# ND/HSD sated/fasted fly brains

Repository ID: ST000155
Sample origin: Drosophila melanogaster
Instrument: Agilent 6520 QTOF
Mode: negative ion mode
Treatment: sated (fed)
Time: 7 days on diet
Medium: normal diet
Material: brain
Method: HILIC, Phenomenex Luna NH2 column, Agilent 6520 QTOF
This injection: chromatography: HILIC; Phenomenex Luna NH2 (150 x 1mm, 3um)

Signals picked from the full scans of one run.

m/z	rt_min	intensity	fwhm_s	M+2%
257.925	31.20	1.3e3	81	-
253.019	31.20	1.1e3	68	-
416.874	31.22	9.5e2	22	-
209.067	31.25	8.6e2	19	-
638.782	31.27	7.6e2	95	-
150.935	31.30	1.0e3	36	-
294.886	31.30	8.5e2	11	-
710.974	31.30	7.9e2	46	-
260.918	31.32	7.6e2	70	-
227.203	31.32	7.2e2	11	-
274.881	31.33	1.5e3	39	-
285.101	31.33	1.2e3	6	-
193.052	31.33	8.8e2	5	-
477.838	31.33	8.7e2	48	-
234.922	31.35	1.7e3	112	-
254.903	31.35	7.1e2	12	-
138.937	31.35	6.9e2	14	-
214.911	31.37	1.1e3	17	-
311.907	31.37	9.4e2	47	-
455.830	31.38	8.1e2	9	-
434.972	31.40	7.7e2	15	-
209.930	31.40	7.3e2	9	-
413.875	31.40	7.3e2	10	-
416.877	31.40	6.9e2	9	-
177.041	31.47	1.3e3	58	-
176.929	31.47	8.1e2	78	-
580.810	31.48	9.4e2	17	-
1176.231	31.48	7.1e2	16	-
138.939	31.50	8.0e2	49	-
150.938	31.52	9.0e2	18	-
294.888	31.57	1.1e3	31	-
285.046	31.58	1.6e3	40	-
171.138	31.60	1.3e3	118	-
356.995	31.62	1.1e3	90	-
318.887	31.63	1.3e3	61	-
193.055	31.65	9.8e2	41	-
174.058	31.65	7.6e2	57	-
330.915	31.67	8.1e2	53	-
413.873	31.67	7.2e2	13	-
430.833	31.68	9.0e2	52	-
354.855	31.70	7.8e2	23	-
413.822	31.73	7.2e2	19	-
209.067	31.73	7.1e2	24	-
274.878	31.82	1.3e3	6	-
358.879	31.82	1.1e3	20	-
247.048	31.82	9.5e2	12	-
186.972	31.82	7.4e2	9	-
177.042	31.83	1.1e3	8	-
417.076	31.85	8.4e2	7	-
318.891	31.87	1.1e3	9	-
171.139	31.87	1.1e3	41	-
435.085	31.88	1.7e3	29	-
283.264	31.88	1.7e3	58	-
285.099	31.88	1.6e3	40	-
288.907	31.90	1.5e3	15	-
177.039	31.90	9.6e2	10	-
314.899	31.92	8.8e2	24	-
129.090	31.92	6.9e2	7	-
192.902	31.93	1.2e3	17	-
247.053	31.97	9.8e2	4	-
311.909	31.97	8.1e2	13	-
141.016	31.97	8.1e2	69	-
199.170	32.00	7.4e2	30	-
399.861	32.02	7.7e2	78	-
186.975	32.03	9.2e2	31	-
254.906	32.07	8.1e2	41	-
417.072	32.07	7.3e2	13	-
209.935	32.10	7.2e2	48	-
285.095	32.13	1.5e3	8	-
517.850	32.13	1.1e3	24	-
247.050	32.15	9.4e2	7	-
356.996	32.17	8.2e2	5	-
137.936	32.18	8.4e2	7	-
260.919	32.25	8.2e2	13	-
199.170	32.25	8.0e2	28	-
254.908	32.25	7.2e2	8	-
434.971	32.27	8.0e2	94	-
138.937	32.30	8.4e2	41	-
579.811	32.30	7.8e2	19	-
723.983	32.32	8.8e2	118	-
417.076	32.32	7.2e2	42	-
440.872	32.33	1.6e3	104	-
415.874	32.33	1.1e3	51	-
311.908	32.33	8.5e2	40	-
311.904	32.35	8.4e2	17	-
253.018	32.35	7.4e2	8	-
227.203	32.35	6.9e2	9	-
155.947	32.37	2.4e3	287	-
435.081	32.37	1.2e3	11	-
186.971	32.37	8.8e2	11	-
253.022	32.37	8.7e2	32	-
577.814	32.37	6.9e2	14	-
270.881	32.38	1.7e3	117	-
435.085	32.38	1.2e3	11	-
370.868	32.40	1.3e3	36	-
330.916	32.40	1.1e3	55	-
115.077	32.42	1.0e3	18	-
314.906	32.42	8.3e2	6	-
193.054	32.43	1.1e3	44	-
285.045	32.45	1.5e3	20	-
416.872	32.45	7.2e2	82	-
143.108	32.50	1.9e3	56	-
312.906	32.50	1.8e3	173	-
285.049	32.53	1.1e3	28	-
247.046	32.53	1.1e3	9	-
374.854	32.53	7.2e2	7	-
285.099	32.55	1.8e3	87	-
356.992	32.58	1.3e3	23	-
380.907	32.58	8.2e2	7	-
354.855	32.58	7.3e2	22	-
577.819	32.58	7.1e2	66	-
255.231	32.60	2.2e3	9	-
294.890	32.63	7.4e2	8	-
500.838	32.67	1.2e3	78	-
177.042	32.67	1.0e3	28	-
260.919	32.68	8.7e2	26	-
314.904	32.70	7.5e2	8	-
247.051	32.72	1.0e3	31	-
439.871	32.72	7.5e2	8	-
370.868	32.73	1.2e3	58	-
253.018	32.73	1.0e3	7	-
259.920	32.73	9.1e2	59	-
233.045	32.77	1.2e3	105	-
134.973	32.77	8.2e2	42	-
177.037	32.78	9.8e2	6	-
380.902	32.82	9.9e2	24	-
358.880	32.82	9.5e2	38	-
214.913	32.82	8.7e2	35	-
439.880	32.82	7.9e2	10	-
455.836	32.82	7.3e2	72	-
152.933	32.83	7.4e2	12	-
356.994	32.85	1.1e3	63	-
293.891	32.87	9.5e2	33	-
287.911	32.87	7.0e2	65	-
233.922	32.88	1.5e3	7	-
723.479	32.88	8.6e2	28	-
536.807	32.90	1.0e3	30	-
235.181	32.90	9.5e2	134	-
150.938	32.90	8.8e2	14	-
209.068	32.93	8.7e2	43	-
257.924	32.95	1.3e3	201	-
253.021	32.95	1.1e3	32	-
318.887	32.95	9.1e2	7	-
270.879	32.98	1.3e3	7	-
152.930	32.98	7.9e2	19	-
254.905	32.98	7.4e2	45	-
193.054	33.00	1.0e3	38	-
724.479	33.00	8.4e2	17	-
710.973	33.00	7.2e2	59	-
314.903	33.00	7.0e2	7	-
150.934	33.05	9.8e2	12	-
294.888	33.07	8.4e2	79	-
435.083	33.08	9.9e2	13	-
311.905	33.08	8.3e2	24	-
176.930	33.10	7.5e2	14	-
233.924	33.12	1.7e3	23	-
285.047	33.12	1.4e3	160	-
330.916	33.12	8.5e2	46	-
458.826	33.12	8.4e2	8	-
199.170	33.13	9.1e2	30	-
364.890	33.13	8.5e2	53	-
358.882	33.13	8.2e2	7	-
141.018	33.17	1.1e3	12	-
318.889	33.17	1.1e3	7	-
134.970	33.17	7.2e2	11	-
259.921	33.18	9.2e2	41	-
129.092	33.18	8.4e2	64	-
358.876	33.23	9.6e2	10	-
150.937	33.23	9.1e2	13	-
318.886	33.23	8.9e2	10	-
314.898	33.25	7.0e2	19	-
186.973	33.27	8.3e2	16	-
141.014	33.27	8.2e2	19	-
132.937	33.30	1.9e3	112	-
1030.009	33.33	8.8e2	44	-
723.480	33.33	8.8e2	122	-
120.035	33.35	9.8e2	7	-
314.903	33.37	8.8e2	35	-
552.815	33.38	7.7e2	24	-
176.928	33.38	7.3e2	24	-
150.935	33.40	9.1e2	16	-
458.828	33.40	8.0e2	15	-
193.054	33.47	1.1e3	20	-
969.003	33.47	8.7e2	23	-
605.996	33.47	7.1e2	37	-
727.994	33.47	7.0e2	51	-
233.924	33.48	1.8e3	69	-
227.201	33.50	9.3e2	44	-
594.776	33.52	7.1e2	61	-
247.051	33.53	1.0e3	9	-
370.871	33.55	1.0e3	10	-
94.981	33.58	7.0e2	27	-
186.975	33.62	7.4e2	14	-
209.069	33.62	7.4e2	26	-
794.002	33.62	7.4e2	14	-
259.922	33.65	8.2e2	14	-
177.042	33.67	9.6e2	7	-
314.897	33.67	7.6e2	8	-
233.046	33.68	1.2e3	28	-
380.902	33.68	8.2e2	37	-
